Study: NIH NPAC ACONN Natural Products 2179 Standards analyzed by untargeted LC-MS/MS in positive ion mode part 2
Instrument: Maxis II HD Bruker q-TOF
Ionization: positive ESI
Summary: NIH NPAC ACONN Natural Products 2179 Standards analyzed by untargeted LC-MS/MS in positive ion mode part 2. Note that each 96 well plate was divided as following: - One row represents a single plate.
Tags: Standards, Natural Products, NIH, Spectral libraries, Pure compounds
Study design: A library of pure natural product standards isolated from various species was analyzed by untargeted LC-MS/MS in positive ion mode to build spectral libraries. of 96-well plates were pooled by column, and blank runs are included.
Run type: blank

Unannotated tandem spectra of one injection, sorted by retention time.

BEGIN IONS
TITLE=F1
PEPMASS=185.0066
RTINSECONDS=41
79.0188 191
90.9492 227
97.0068 126
106.9720 99
112.9388 96
115.9680 102
116.9133 237
116.9742 158
125.9666 149
125.9857 101
126.9781 186
134.9233 172
137.9217 149
138.9650 237
150.9415 225
152.9304 193
154.9946 111
157.0155 234
159.0132 134
163.9928 103
166.9998 176
174.9866 999
END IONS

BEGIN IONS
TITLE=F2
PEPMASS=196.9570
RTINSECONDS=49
72.9365 184
78.9939 104
79.0222 180
97.0073 300
123.9747 137
128.0216 125
134.9566 535
136.9525 111
139.0041 91
143.0124 269
150.9521 234
152.9676 999
152.9954 125
155.0302 188
156.9879 280
164.0116 101
166.9961 93
173.9993 103
174.9927 191
180.9415 113
186.9998 124
196.9572 92
END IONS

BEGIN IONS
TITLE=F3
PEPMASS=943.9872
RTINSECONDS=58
80.9385 26
479.0291 16
587.8137 39
592.7743 20
606.2608 26
636.7517 24
662.7281 50
677.7817 21
679.9897 23
680.8063 27
699.2081 36
730.7872 31
747.7622 36
766.3289 43
785.2216 36
921.9898 19
943.9904 999
END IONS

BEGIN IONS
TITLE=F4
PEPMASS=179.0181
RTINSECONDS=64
79.0206 86
84.9577 105
90.9422 221
101.0035 999
108.9575 73
120.9430 167
125.9664 171
132.9465 138
134.9572 672
138.9433 118
139.9266 79
140.0124 207
142.9735 87
147.9888 77
150.9518 497
152.9663 336
153.9689 66
159.0093 154
168.9245 97
172.9864 74
176.9785 85
177.0069 138
END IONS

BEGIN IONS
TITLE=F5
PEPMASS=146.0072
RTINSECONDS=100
71.9273 54
72.9373 41
73.9378 138
86.0030 156
95.0103 999
95.9993 215
103.9957 92
104.0178 86
105.0117 100
142.9825 84
END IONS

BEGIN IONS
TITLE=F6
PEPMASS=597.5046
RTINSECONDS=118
95.0066 66
154.9854 44
172.9960 73
312.9829 46
395.4809 37
406.9720 37
433.9377 44
451.4871 54
498.4880 57
507.4973 42
519.4970 83
519.8370 47
519.9943 58
520.5977 38
528.4960 999
528.9551 43
529.0081 168
529.4958 100
530.0102 42
537.5028 161
545.2697 37
545.9616 90
END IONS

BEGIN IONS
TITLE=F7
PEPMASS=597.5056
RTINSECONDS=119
136.9757 101
154.9876 63
172.9965 89
321.9280 78
348.9802 62
451.4956 68
453.9518 48
454.9425 82
455.7394 45
472.5158 65
507.4556 62
507.5025 267
519.4832 60
521.3350 90
528.4120 52
528.4930 999
529.0095 170
537.5032 293
537.9896 61
538.4997 52
564.1149 52
565.9642 205
END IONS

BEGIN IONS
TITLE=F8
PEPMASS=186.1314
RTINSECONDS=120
71.9596 112
77.0054 71
77.0411 90
79.0018 148
79.0192 999
81.0212 73
88.9676 51
91.0616 87
95.0151 153
97.0318 77
127.0548 74
127.0979 81
143.0195 48
145.9766 94
154.9644 150
158.0164 86
159.0061 58
159.9763 150
163.1158 147
168.9947 55
175.0279 60
181.1216 50
END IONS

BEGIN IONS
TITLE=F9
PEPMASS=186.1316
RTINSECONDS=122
77.0424 83
78.9844 122
79.0198 999
89.0426 43
93.0361 162
95.0155 260
95.0508 105
96.9964 70
97.0328 159
113.0245 57
131.9425 56
134.9762 78
139.0033 63
142.9490 95
143.0155 78
143.9837 82
156.9254 81
157.0122 46
160.9315 57
160.9757 74
163.1181 124
181.0698 56
END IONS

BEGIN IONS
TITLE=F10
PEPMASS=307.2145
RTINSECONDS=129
75.0247 22
106.9827 34
136.8765 24
137.0095 178
138.9903 50
139.0234 23
153.0054 174
154.0006 28
154.9898 22
155.0196 294
156.0201 29
157.9974 35
169.0358 37
170.9608 22
171.0141 999
172.9630 22
186.9363 44
188.9664 29
189.0232 41
204.9443 23
223.1158 109
290.1807 27
END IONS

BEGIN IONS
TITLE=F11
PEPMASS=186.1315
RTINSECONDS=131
75.0240 51
77.0053 42
79.0210 999
80.9999 72
93.0382 37
95.0141 220
97.0318 195
99.0104 44
99.0372 37
99.0637 46
113.0282 48
120.0466 27
121.0701 26
127.0922 109
145.1048 50
159.0088 37
163.1169 75
171.0788 55
173.0132 48
176.9846 30
181.1008 32
181.1229 28
END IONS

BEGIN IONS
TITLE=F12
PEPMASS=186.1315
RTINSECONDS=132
73.0458 42
79.0197 999
86.0028 53
90.9040 36
95.0013 65
95.0168 224
95.0467 34
96.9935 32
97.0317 127
97.0488 103
97.9949 43
111.0464 42
125.9720 45
137.0097 34
143.0112 41
143.9849 43
145.1090 36
153.0656 34
154.9718 40
156.0043 41
163.1161 37
181.1246 33
END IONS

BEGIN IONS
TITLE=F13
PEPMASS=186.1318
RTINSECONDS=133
75.0254 60
77.0061 86
77.0442 41
79.0202 999
80.0217 97
84.0148 41
93.0353 55
95.0172 131
97.0312 156
97.0667 41
102.0425 32
107.0039 31
116.9062 34
117.9850 30
118.9442 32
120.0649 41
143.9823 64
157.9754 41
159.0083 71
159.0902 29
163.1176 47
171.9038 32
END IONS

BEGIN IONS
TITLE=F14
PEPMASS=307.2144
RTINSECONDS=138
75.0254 23
93.0380 32
97.0344 24
111.0475 24
118.9975 25
121.0142 68
137.0084 139
139.0251 29
153.0029 200
155.0196 397
156.0196 56
157.0001 179
170.9843 34
171.0150 999
172.0143 80
173.0180 35
188.9741 21
189.0236 23
223.1186 100
239.1153 121
307.2133 36
END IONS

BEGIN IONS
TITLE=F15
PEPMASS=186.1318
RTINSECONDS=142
75.0274 88
77.0050 68
78.9853 37
79.0195 999
80.0211 54
80.9987 38
81.9997 63
91.0555 38
93.0368 70
95.0139 211
97.0032 66
97.0321 344
99.0657 56
113.0270 60
115.0123 44
118.9424 37
127.0931 81
143.9553 43
143.9715 48
145.1038 109
159.0037 74
181.1258 66
END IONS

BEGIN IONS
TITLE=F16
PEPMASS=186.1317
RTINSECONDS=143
75.0266 45
77.0058 71
77.0435 49
79.0197 999
80.9843 23
80.9986 25
91.0596 24
93.0365 71
95.0152 165
97.0081 27
97.0307 118
99.0107 28
101.0046 27
102.0352 30
103.0575 28
108.0480 28
113.0288 38
115.0086 42
135.0810 25
163.1159 91
165.9858 25
181.1280 48
END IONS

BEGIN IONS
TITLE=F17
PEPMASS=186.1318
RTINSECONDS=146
71.0261 27
75.0243 95
77.0042 63
78.9943 22
79.0197 999
81.0008 35
81.0698 22
91.1056 28
95.0164 130
96.9937 130
97.0328 98
99.0067 34
109.9621 27
110.9937 23
127.0890 36
134.9229 23
142.9525 21
159.0065 47
163.1161 118
168.9937 23
175.9837 20
END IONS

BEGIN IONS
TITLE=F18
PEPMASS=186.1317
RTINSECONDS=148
77.0031 34
79.0199 999
80.0200 128
80.9990 79
93.0389 55
95.0158 216
95.9523 27
96.0184 26
96.9943 48
97.0318 219
99.0610 67
102.0343 55
103.0356 21
113.0274 30
115.0074 39
115.0513 23
117.0759 21
127.0943 148
143.0564 21
145.1051 79
163.1150 167
181.1303 52
END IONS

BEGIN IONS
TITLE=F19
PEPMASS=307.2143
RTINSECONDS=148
93.0368 40
121.0137 42
137.0090 164
139.0215 26
153.0053 113
155.0201 442
156.0218 53
156.9989 138
171.0143 999
172.0153 67
172.9970 28
173.0328 22
189.0248 33
223.1210 86
224.1244 26
239.1115 51
307.2132 54
END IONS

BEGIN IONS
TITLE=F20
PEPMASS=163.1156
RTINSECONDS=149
71.9438 145
77.0402 70
79.0187 999
80.0184 118
84.9606 225
87.0020 134
92.9899 66
95.0091 835
102.9701 229
105.0414 172
115.0049 128
115.0530 116
116.9674 114
133.0658 73
136.9584 72
137.0570 77
138.9944 108
139.9784 83
147.0456 68
151.9721 67
159.0074 73
163.1133 76
END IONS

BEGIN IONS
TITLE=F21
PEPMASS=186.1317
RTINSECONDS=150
73.0463 23
75.0206 22
77.0210 23
77.0398 69
79.0197 999
80.0206 39
81.0004 67
93.0317 41
95.0159 181
97.0007 47
97.0319 217
99.0104 50
113.0272 61
115.0103 59
117.0682 32
121.0701 27
127.0938 21
145.1025 55
159.0118 49
163.1173 95
164.1251 21
181.1259 124
END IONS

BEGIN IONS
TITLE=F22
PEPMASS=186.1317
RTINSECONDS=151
75.0244 32
76.9870 26
77.0025 46
77.0414 51
79.0201 999
81.0009 24
93.0373 43
95.0167 213
96.9954 27
97.0319 231
99.0107 44
113.0270 47
145.1068 28
159.0120 23
161.0975 31
163.1168 47
181.1244 46
END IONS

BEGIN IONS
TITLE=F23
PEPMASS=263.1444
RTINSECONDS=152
79.0220 358
102.9772 237
116.0087 408
124.0038 470
125.0078 567
133.0098 772
133.9964 177
138.9951 326
152.9949 175
154.9714 300
154.9977 287
157.0107 999
158.0520 452
158.9915 224
167.0585 211
171.0095 188
172.9784 296
173.0062 739
173.9906 215
186.9964 414
188.9789 248
255.0921 249
END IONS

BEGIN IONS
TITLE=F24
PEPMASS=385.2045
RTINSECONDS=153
172.9962 139
196.9905 136
199.0041 481
200.0052 62
214.9605 36
214.9985 999
215.9991 90
217.0128 46
218.0036 41
230.9931 210
233.0099 115
259.0187 36
265.0893 38
283.0994 670
284.0948 85
285.0950 42
299.0924 76
301.1079 35
307.0610 38
334.1224 36
367.1913 379
368.1871 41
END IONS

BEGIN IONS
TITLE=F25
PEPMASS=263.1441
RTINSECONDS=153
78.9962 189
79.0176 175
116.0078 246
124.0033 541
125.0089 291
133.0086 999
139.0009 159
150.9744 311
154.0079 169
154.9707 197
154.9988 206
157.0090 589
158.0535 775
158.9962 312
167.0571 429
168.9841 267
171.0090 466
172.9793 283
173.0061 779
186.9949 915
200.1001 827
241.1059 210
END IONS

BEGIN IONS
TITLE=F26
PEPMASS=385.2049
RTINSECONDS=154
123.0859 61
162.9791 49
178.9830 47
196.9891 106
199.0034 253
199.9911 40
201.0029 50
214.9987 999
215.9993 223
217.0121 120
230.9954 235
231.9897 45
233.0105 102
234.0070 62
247.0703 39
248.9935 49
283.0984 627
284.0990 104
285.0889 54
299.0901 162
367.1909 469
368.1951 47
END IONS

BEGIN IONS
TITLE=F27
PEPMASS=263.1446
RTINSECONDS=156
116.0063 535
120.9897 224
124.0048 513
125.0117 925
132.0020 251
133.0082 803
134.0021 220
136.9570 326
150.9763 507
154.9702 197
154.9939 204
155.0241 330
157.0098 685
158.0533 489
168.9837 347
171.0103 334
172.9813 524
173.0053 999
186.9944 864
190.9896 211
200.1017 427
209.1053 476
END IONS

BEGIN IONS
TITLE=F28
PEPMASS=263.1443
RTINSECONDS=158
116.0067 489
120.9888 185
124.0036 650
125.0107 213
132.0004 338
133.0103 609
134.0042 238
137.0121 185
149.0455 197
152.9893 377
154.9667 237
157.0095 814
158.0544 642
167.0589 491
168.9840 286
171.0034 525
172.9824 332
173.0051 999
186.9939 684
200.0986 410
205.0079 393
255.0961 202
END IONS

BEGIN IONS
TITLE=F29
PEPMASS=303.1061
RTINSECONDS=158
79.0201 297
79.0540 113
93.0356 115
116.0090 175
132.9397 154
134.9777 175
137.0121 174
155.0217 288
158.0071 119
159.0063 280
166.9491 160
173.0055 159
175.0022 224
184.9540 616
193.0106 308
200.9986 236
202.9662 494
212.9525 145
219.0085 846
235.0040 167
238.9760 116
303.1051 999
END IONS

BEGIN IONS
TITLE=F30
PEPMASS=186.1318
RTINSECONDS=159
75.0228 21
77.0044 57
77.0399 57
79.0194 999
80.0213 70
80.9989 59
93.0356 38
95.0164 218
96.9960 97
97.0310 229
99.0603 28
107.0552 20
113.0263 50
127.0924 60
145.1021 28
163.1168 102
181.1270 61
END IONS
